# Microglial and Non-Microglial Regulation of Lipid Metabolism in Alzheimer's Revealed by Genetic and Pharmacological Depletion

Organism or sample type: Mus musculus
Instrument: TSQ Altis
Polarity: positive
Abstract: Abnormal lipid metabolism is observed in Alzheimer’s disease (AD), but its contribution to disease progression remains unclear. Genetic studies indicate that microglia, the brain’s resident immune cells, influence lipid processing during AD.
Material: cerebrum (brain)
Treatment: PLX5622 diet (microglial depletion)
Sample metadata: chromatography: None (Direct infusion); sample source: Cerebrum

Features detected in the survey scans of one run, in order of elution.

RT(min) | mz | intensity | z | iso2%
0.05 | 584.3 | 9.6e5 | - | -
0.06 | 561.4 | 3.9e5 | - | -
0.09 | 542.7 | 3.6e5 | - | -
0.09 | 659.8 | 3.1e5 | - | -
0.09 | 820.9 | 2.1e5 | - | -
0.10 | 582.6 | 4.2e5 | - | -
0.10 | 589.0 | 3.6e5 | - | -
0.10 | 667.0 | 3.5e5 | - | -
0.10 | 752.0 | 1.9e5 | - | -
0.10 | 677.7 | 1.7e5 | - | -
0.11 | 659.3 | 4.1e5 | - | -
0.11 | 591.9 | 4.1e5 | - | -
0.11 | 569.6 | 3.4e5 | - | -
0.11 | 730.6 | 3.1e5 | - | -
0.11 | 507.9 | 2.6e5 | - | -
0.11 | 755.0 | 2.4e5 | - | -
0.11 | 715.7 | 2.3e5 | - | -
0.12 | 589.7 | 2.4e5 | - | -
0.12 | 714.9 | 1.4e5 | - | -
0.14 | 834.1 | 2.1e5 | - | -
0.15 | 505.3 | 5.4e5 | - | -
0.15 | 597.0 | 2.9e5 | - | -
0.15 | 673.5 | 2.8e5 | - | -
0.15 | 825.3 | 2.5e5 | - | -
0.15 | 668.2 | 2.5e5 | - | -
0.15 | 650.7 | 2.4e5 | - | -
0.15 | 717.7 | 2.0e5 | - | -
0.15 | 745.7 | 1.5e5 | - | -
0.16 | 548.4 | 3.4e5 | - | -
0.16 | 733.7 | 3.1e5 | - | -
0.16 | 527.5 | 3.0e5 | - | -
0.16 | 564.7 | 2.6e5 | 1 | -
0.16 | 639.8 | 2.5e5 | - | -
0.16 | 831.1 | 1.9e5 | - | -
0.16 | 750.1 | 1.9e5 | - | -
0.16 | 728.9 | 1.8e5 | - | -
0.16 | 518.6 | 1.7e5 | - | -
0.16 | 802.8 | 1.7e5 | - | -
0.16 | 688.8 | 1.7e5 | - | -
0.16 | 593.8 | 1.6e5 | - | -
0.16 | 798.9 | 1.4e5 | - | -
0.17 | 656.4 | 3.9e5 | - | -
0.17 | 655.6 | 3.7e5 | - | -
0.17 | 504.5 | 3.2e5 | - | -
0.17 | 644.0 | 2.1e5 | - | -
0.17 | 745.0 | 1.3e5 | - | -
0.17 | 685.7 | 1.3e5 | - | -
0.19 | 562.6 | 4.7e5 | - | -
0.19 | 611.8 | 3.9e5 | - | -
0.19 | 657.0 | 3.6e5 | - | -
0.19 | 566.3 | 2.9e5 | - | -
0.19 | 806.8 | 2.5e5 | - | -
0.19 | 499.9 | 2.5e5 | - | -
0.19 | 549.6 | 2.3e5 | - | -
0.19 | 809.8 | 1.3e5 | - | -
0.19 | 636.9 | 1.3e5 | - | -
0.19 | 772.9 | 1.1e5 | - | -
0.20 | 513.5 | 9.8e5 | - | -
0.20 | 725.1 | 5.8e5 | - | -
0.20 | 557.6 | 3.0e5 | - | -
0.20 | 572.6 | 2.7e5 | - | -
0.20 | 712.6 | 2.6e5 | - | -
0.20 | 670.7 | 2.0e5 | - | -
0.20 | 603.7 | 1.8e5 | - | -
0.20 | 700.0 | 1.6e5 | - | -
